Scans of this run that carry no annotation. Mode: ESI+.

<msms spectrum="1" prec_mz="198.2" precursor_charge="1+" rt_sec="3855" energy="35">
<mz>96.9 82.9 106.9 94.9 80.9 68.9 120.9 99.9 93.0 180.1 111.0 128.0 114.0 86.0 125.0 71.9 78.9 156.0</mz>
<intensity>1.000 0.855 0.573 0.471 0.452 0.420 0.417 0.372 0.365 0.267 0.261 0.253 0.237 0.207 0.207 0.186 0.185 0.174</intensity>
</msms>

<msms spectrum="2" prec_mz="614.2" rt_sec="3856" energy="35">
<mz>596.4 597.4 518.3 578.4 441.2 554.1 523.7 455.6 584.7 287.6 312.9 307.4 320.2 479.4 267.1 195.4 382.5 542.5</mz>
<intensity>1.000 0.437 0.340 0.335 0.311 0.308 0.282 0.256 0.228 0.206 0.191 0.190 0.184 0.175 0.163 0.157 0.143 0.123</intensity>
</msms>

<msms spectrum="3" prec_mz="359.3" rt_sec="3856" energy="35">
<mz>341.2 323.3 285.0 271.1 317.7 299.1 313.4 251.5 247.2</mz>
<intensity>1.000 0.173 0.077 0.059 0.059 0.057 0.047 0.043 0.041</intensity>
</msms>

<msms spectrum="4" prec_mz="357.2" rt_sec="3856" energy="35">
<mz>339.3 321.3</mz>
<intensity>1.000 0.089</intensity>
</msms>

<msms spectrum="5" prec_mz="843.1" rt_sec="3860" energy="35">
<mz>825.3 587.6 784.7 677.4 842.9 728.6 782.9 425.1 824.2 389.5 635.5 357.1 495.6 785.5 801.9 528.1 429.3 518.5</mz>
<intensity>1.000 0.981 0.958 0.884 0.777 0.438 0.431 0.364 0.285 0.280 0.259 0.225 0.217 0.204 0.162 0.136 0.110 0.099</intensity>
</msms>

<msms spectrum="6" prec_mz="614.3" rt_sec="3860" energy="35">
<mz>581.5 578.9 596.7 307.4 323.5 567.4 495.6 590.7 553.4 494.1 379.6 180.1 340.1 525.2 354.2 375.2 394.9 604.7</mz>
<intensity>1.000 0.799 0.773 0.759 0.668 0.630 0.600 0.495 0.489 0.468 0.453 0.400 0.381 0.377 0.372 0.354 0.341 0.328</intensity>
</msms>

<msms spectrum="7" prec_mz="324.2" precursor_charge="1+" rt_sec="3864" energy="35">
<mz>268.1</mz>
<intensity>1.000</intensity>
</msms>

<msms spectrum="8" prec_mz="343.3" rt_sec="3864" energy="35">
<mz>325.2</mz>
<intensity>1.000</intensity>
</msms>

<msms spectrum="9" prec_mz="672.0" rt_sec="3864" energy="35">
<mz>543.1 513.5 611.9 663.4 499.8 353.5 566.1 440.3 621.9 613.1 281.9 453.1 558.8 487.4 379.1 625.6 393.2 439.1</mz>
<intensity>1.000 0.986 0.765 0.758 0.671 0.654 0.606 0.585 0.532 0.494 0.458 0.382 0.373 0.372 0.361 0.360 0.359 0.354</intensity>
</msms>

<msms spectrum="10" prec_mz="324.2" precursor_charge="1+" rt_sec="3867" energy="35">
<mz>268.1</mz>
<intensity>1.000</intensity>
</msms>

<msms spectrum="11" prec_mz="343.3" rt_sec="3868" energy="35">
<mz>325.2</mz>
<intensity>1.000</intensity>
</msms>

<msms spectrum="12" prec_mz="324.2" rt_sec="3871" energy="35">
<mz>268.2</mz>
<intensity>1.000</intensity>
</msms>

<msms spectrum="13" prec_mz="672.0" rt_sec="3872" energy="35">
<mz>653.4 567.2 481.5 317.2 582.0 525.4 654.2 655.2 642.0 365.4 523.3 626.5 643.4 353.4 320.8 387.4 583.7 324.6</mz>
<intensity>1.000 0.737 0.588 0.493 0.491 0.479 0.440 0.411 0.276 0.262 0.258 0.257 0.241 0.240 0.217 0.199 0.194 0.186</intensity>
</msms>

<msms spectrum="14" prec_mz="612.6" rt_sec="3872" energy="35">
<mz>455.3 594.3 297.5 551.7 566.2 317.2 524.3 571.5 479.0 315.9 460.4 323.0 538.2 595.4 247.4 280.2 485.2 335.9</mz>
<intensity>1.000 0.956 0.869 0.581 0.514 0.489 0.483 0.472 0.442 0.441 0.367 0.351 0.345 0.335 0.297 0.276 0.252 0.245</intensity>
</msms>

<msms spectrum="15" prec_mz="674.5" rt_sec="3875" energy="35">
<mz>316.3 637.1 638.2 654.6 657.7 656.3 597.2 557.2 498.3 592.0 616.6 542.1 399.3 633.1 295.2 459.2 226.0</mz>
<intensity>1.000 0.214 0.210 0.134 0.093 0.092 0.089 0.082 0.076 0.068 0.067 0.065 0.060 0.058 0.049 0.046 0.041</intensity>
</msms>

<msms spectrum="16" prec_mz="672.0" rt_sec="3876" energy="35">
<mz>653.3 351.2 316.3 565.8 643.2 317.3 357.4 504.1 349.2 425.5 364.2 491.6 337.4 629.3 485.5 627.0 419.3 517.2</mz>
<intensity>1.000 0.535 0.366 0.333 0.264 0.228 0.227 0.224 0.221 0.220 0.212 0.185 0.181 0.173 0.162 0.162 0.154 0.150</intensity>
</msms>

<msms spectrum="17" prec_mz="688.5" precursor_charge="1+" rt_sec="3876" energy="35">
<mz>316.2 670.4 336.7 606.8 298.3 568.2 263.3 481.8 643.4 631.8 627.9 640.1 603.5</mz>
<intensity>1.000 0.195 0.097 0.085 0.078 0.077 0.069 0.053 0.053 0.047 0.046 0.043 0.041</intensity>
</msms>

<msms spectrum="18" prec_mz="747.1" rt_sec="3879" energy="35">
<mz>316.4 728.3 711.1 738.4 550.8 703.6 688.1 638.3 488.0 715.2 729.5 554.3 432.3 399.4 354.3 375.3 383.1 708.7</mz>
<intensity>1.000 0.593 0.141 0.134 0.126 0.123 0.111 0.108 0.103 0.103 0.101 0.097 0.092 0.084 0.082 0.080 0.065 0.064</intensity>
</msms>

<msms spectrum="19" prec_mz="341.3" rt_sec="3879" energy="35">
<mz>323.2 247.3 121.0</mz>
<intensity>1.000 0.065 0.046</intensity>
</msms>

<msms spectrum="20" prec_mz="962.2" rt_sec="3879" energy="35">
<mz>915.8 663.2 881.6 789.4 633.3 944.2</mz>
<intensity>1.000 0.630 0.378 0.331 0.248 0.196</intensity>
</msms>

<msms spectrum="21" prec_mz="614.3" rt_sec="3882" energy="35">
<mz>523.7 462.3 597.6 529.2 595.9 569.1 605.9 568.4 187.2 316.3 425.3 484.1 573.0 433.4 596.8 577.8 576.1 307.9</mz>
<intensity>1.000 0.860 0.717 0.698 0.590 0.545 0.525 0.511 0.478 0.445 0.431 0.422 0.400 0.385 0.338 0.333 0.321 0.314</intensity>
</msms>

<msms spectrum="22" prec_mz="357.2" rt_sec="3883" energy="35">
<mz>339.2 321.4 315.8</mz>
<intensity>1.000 0.082 0.047</intensity>
</msms>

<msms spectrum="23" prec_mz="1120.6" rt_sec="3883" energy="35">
<mz>990.2 1078.7 878.2 1055.8 1042.1</mz>
<intensity>1.000 0.763 0.450 0.238 0.175</intensity>
</msms>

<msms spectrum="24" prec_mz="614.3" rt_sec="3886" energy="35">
<mz>311.2 596.1 570.2 578.0 253.0 568.2 484.3 397.5 566.5 322.9 306.3 381.0 362.2 495.1 240.7 316.7 449.1 329.4</mz>
<intensity>1.000 0.862 0.861 0.797 0.750 0.558 0.485 0.448 0.437 0.406 0.287 0.282 0.261 0.261 0.247 0.232 0.226 0.191</intensity>
</msms>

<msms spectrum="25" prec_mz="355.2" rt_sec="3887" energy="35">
<mz>337.2 313.8 319.3 297.1 267.1 295.2</mz>
<intensity>1.000 0.482 0.090 0.056 0.048 0.043</intensity>
</msms>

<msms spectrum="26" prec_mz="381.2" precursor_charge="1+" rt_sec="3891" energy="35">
<mz>363.3 321.2 323.2 335.2 209.2 364.4</mz>
<intensity>1.000 0.102 0.076 0.065 0.043 0.041</intensity>
</msms>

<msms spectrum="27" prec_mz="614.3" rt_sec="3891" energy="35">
<mz>595.9 568.2 596.6 507.7 597.6 325.2 599.9 437.3 365.2 453.6 514.4 556.3 371.4 378.2 516.3 291.3 482.3 553.8</mz>
<intensity>1.000 0.629 0.556 0.486 0.473 0.458 0.412 0.343 0.332 0.265 0.230 0.224 0.207 0.206 0.195 0.194 0.190 0.179</intensity>
</msms>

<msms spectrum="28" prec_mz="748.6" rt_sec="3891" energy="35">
<mz>716.9 316.3 731.3 658.2 324.6 704.1 547.1 651.3 699.0 409.1 687.5 526.2 567.9 340.3 580.0 352.2 437.1 432.8</mz>
<intensity>1.000 0.891 0.856 0.549 0.524 0.429 0.414 0.329 0.313 0.307 0.276 0.222 0.206 0.182 0.142 0.142 0.108 0.100</intensity>
</msms>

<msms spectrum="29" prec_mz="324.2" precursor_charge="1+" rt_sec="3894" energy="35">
<mz>268.1</mz>
<intensity>1.000</intensity>
</msms>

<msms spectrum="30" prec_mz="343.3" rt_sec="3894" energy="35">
<mz>325.3 307.3</mz>
<intensity>1.000 0.043</intensity>
</msms>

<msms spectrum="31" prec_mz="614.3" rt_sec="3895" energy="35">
<mz>596.6 553.5 566.7 538.6 573.1 578.3 508.7 441.2 447.9 406.2 433.5 586.0 556.6 219.1 483.9 360.8 558.5 597.9</mz>
<intensity>1.000 0.992 0.789 0.760 0.705 0.678 0.637 0.595 0.580 0.574 0.535 0.523 0.513 0.485 0.466 0.443 0.438 0.433</intensity>
</msms>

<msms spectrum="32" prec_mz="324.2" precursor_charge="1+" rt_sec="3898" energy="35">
<mz>268.1</mz>
<intensity>1.000</intensity>
</msms>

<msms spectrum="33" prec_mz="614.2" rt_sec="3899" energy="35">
<mz>596.0 568.5 381.3 495.2 570.2 498.3 575.1 597.1 518.2 394.2 554.8 555.9 563.2 200.2 573.1 533.0 283.4 539.3</mz>
<intensity>1.000 0.300 0.268 0.225 0.213 0.197 0.170 0.142 0.133 0.122 0.121 0.113 0.112 0.105 0.105 0.104 0.097 0.097</intensity>
</msms>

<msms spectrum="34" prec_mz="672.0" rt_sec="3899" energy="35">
<mz>653.1 649.7 639.1 567.3 377.1 253.2 491.0 469.3 448.5 425.2 568.0 654.1 595.2 626.1 535.6 234.2 557.4 520.5</mz>
<intensity>1.000 0.325 0.296 0.225 0.222 0.214 0.203 0.179 0.167 0.162 0.157 0.141 0.139 0.137 0.135 0.126 0.125 0.124</intensity>
</msms>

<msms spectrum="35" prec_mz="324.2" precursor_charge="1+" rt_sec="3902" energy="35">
<mz>268.2</mz>
<intensity>1.000</intensity>
</msms>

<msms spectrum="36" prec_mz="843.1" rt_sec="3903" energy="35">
<mz>810.8 814.5 467.0 801.2 614.5 680.9 287.2 591.4 745.4 552.6 443.1 825.4 379.4 843.4 373.2 789.2 726.7 487.3</mz>
<intensity>1.000 0.814 0.537 0.483 0.420 0.419 0.397 0.308 0.287 0.232 0.214 0.180 0.153 0.153 0.146 0.142 0.138 0.070</intensity>
</msms>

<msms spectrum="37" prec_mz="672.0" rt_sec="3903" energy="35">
<mz>653.4 220.8 664.6 327.5 353.2 546.6 436.9 542.8 521.2 597.1 628.3 499.5 495.5 459.4 581.7 253.3 525.0 377.6</mz>
<intensity>1.000 0.803 0.705 0.679 0.666 0.643 0.508 0.486 0.469 0.461 0.441 0.405 0.397 0.366 0.364 0.359 0.342 0.335</intensity>
</msms>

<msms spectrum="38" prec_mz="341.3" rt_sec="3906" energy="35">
<mz>323.3</mz>
<intensity>1.000</intensity>
</msms>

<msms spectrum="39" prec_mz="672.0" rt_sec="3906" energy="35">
<mz>653.3 369.2 352.5 654.4 650.7 636.1 608.4 449.0 285.1 617.4 597.3 422.4 411.3 368.5 649.8 382.9 582.2 539.6</mz>
<intensity>1.000 0.661 0.542 0.492 0.477 0.361 0.360 0.347 0.317 0.271 0.259 0.250 0.234 0.233 0.228 0.213 0.194 0.191</intensity>
</msms>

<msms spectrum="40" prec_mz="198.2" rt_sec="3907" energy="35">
<mz>97.0 83.0 80.9 107.0 94.9 121.0 92.8 68.9 111.0 114.0 125.0 180.1 99.8 78.9 66.9 86.0 108.9 156.2</mz>
<intensity>1.000 0.976 0.648 0.598 0.533 0.511 0.427 0.401 0.341 0.321 0.307 0.300 0.272 0.268 0.245 0.180 0.173 0.173</intensity>
</msms>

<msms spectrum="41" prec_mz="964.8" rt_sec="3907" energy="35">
<mz>920.2 868.6 705.3 946.7 574.6</mz>
<intensity>1.000 0.806 0.262 0.221 0.134</intensity>
</msms>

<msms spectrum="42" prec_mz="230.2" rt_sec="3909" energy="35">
<mz>212.2</mz>
<intensity>1.000</intensity>
</msms>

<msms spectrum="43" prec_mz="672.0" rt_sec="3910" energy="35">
<mz>653.4 654.3 648.9 511.5 485.1 476.4 612.0 499.5 563.6 249.3 444.3 227.1 575.2 573.7 631.4 489.2 329.5 267.2</mz>
<intensity>1.000 0.973 0.767 0.765 0.618 0.583 0.468 0.446 0.404 0.403 0.376 0.344 0.333 0.323 0.299 0.294 0.291 0.286</intensity>
</msms>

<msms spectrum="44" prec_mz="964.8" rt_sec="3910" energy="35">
<mz>616.3 726.2 901.9 316.6 467.2</mz>
<intensity>1.000 0.617 0.609 0.299 0.196</intensity>
</msms>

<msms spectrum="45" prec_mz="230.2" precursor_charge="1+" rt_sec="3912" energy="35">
<mz>213.2 212.3</mz>
<intensity>1.000 0.206</intensity>
</msms>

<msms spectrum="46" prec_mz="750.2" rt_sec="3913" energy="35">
<mz>731.3 689.7 732.9 486.4 665.5 355.3 706.2 427.5 377.4 617.4 591.8 341.4 726.5 646.7 505.2 732.1 583.2 603.4</mz>
<intensity>1.000 0.850 0.512 0.305 0.304 0.298 0.292 0.270 0.231 0.224 0.217 0.199 0.192 0.190 0.186 0.185 0.179 0.172</intensity>
</msms>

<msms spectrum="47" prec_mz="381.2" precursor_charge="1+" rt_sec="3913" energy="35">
<mz>363.3 323.2 321.1 293.2 334.9 251.1</mz>
<intensity>1.000 0.084 0.081 0.061 0.054 0.047</intensity>
</msms>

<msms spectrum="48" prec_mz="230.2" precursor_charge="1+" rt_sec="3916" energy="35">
<mz>212.2</mz>
<intensity>1.000</intensity>
</msms>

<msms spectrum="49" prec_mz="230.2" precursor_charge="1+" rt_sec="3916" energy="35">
<mz>213.2 212.4</mz>
<intensity>1.000 0.146</intensity>
</msms>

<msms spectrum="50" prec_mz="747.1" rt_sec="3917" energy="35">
<mz>729.1 419.5 553.5 407.5 673.2 296.4 694.2 436.1 665.2 251.0 442.1 350.5 501.5 739.4 729.7 728.2 395.3 645.6</mz>
<intensity>1.000 0.944 0.640 0.593 0.564 0.494 0.461 0.406 0.368 0.327 0.320 0.292 0.279 0.252 0.248 0.236 0.228 0.224</intensity>
</msms>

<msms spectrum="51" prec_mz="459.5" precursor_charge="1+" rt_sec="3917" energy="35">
<mz>230.2</mz>
<intensity>1.000</intensity>
</msms>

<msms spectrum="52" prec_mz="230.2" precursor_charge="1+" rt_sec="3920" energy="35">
<mz>213.2 212.4</mz>
<intensity>1.000 0.166</intensity>
</msms>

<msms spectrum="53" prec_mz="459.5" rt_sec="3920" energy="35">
<mz>230.2 441.1</mz>
<intensity>1.000 0.052</intensity>
</msms>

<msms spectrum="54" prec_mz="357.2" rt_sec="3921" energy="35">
<mz>339.3 321.2 315.6</mz>
<intensity>1.000 0.070 0.049</intensity>
</msms>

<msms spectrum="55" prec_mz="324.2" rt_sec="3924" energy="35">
<mz>268.1 212.1</mz>
<intensity>1.000 0.041</intensity>
</msms>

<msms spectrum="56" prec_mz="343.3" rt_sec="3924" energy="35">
<mz>325.3</mz>
<intensity>1.000</intensity>
</msms>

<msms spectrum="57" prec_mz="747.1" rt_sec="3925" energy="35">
<mz>613.9 728.2 729.3 525.0 664.4 507.1 566.7 578.5 714.2 654.6 693.6 708.2 656.3 633.0 427.5 644.9 640.0 371.2</mz>
<intensity>1.000 0.557 0.550 0.479 0.451 0.413 0.393 0.389 0.366 0.354 0.348 0.347 0.342 0.318 0.260 0.235 0.228 0.222</intensity>
</msms>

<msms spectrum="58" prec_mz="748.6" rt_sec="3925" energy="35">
<mz>730.3 731.2 631.4 376.4 296.1 413.3 568.0 563.1 589.4 467.3 393.7 528.6</mz>
<intensity>1.000 0.462 0.413 0.278 0.198 0.198 0.171 0.163 0.163 0.111 0.104 0.094</intensity>
</msms>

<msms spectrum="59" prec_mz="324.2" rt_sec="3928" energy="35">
<mz>268.1</mz>
<intensity>1.000</intensity>
</msms>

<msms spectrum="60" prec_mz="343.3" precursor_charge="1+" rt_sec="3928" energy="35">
<mz>325.2 240.3 307.2</mz>
<intensity>1.000 0.045 0.042</intensity>
</msms>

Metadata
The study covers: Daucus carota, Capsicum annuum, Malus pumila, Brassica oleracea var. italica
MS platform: LTQ-FT (Thermo Fisher Scientific)
Sample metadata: tissue: flesh of fruit; organism: Vitis sp.; isolate: KDRI2022_SE62_KP007
Project: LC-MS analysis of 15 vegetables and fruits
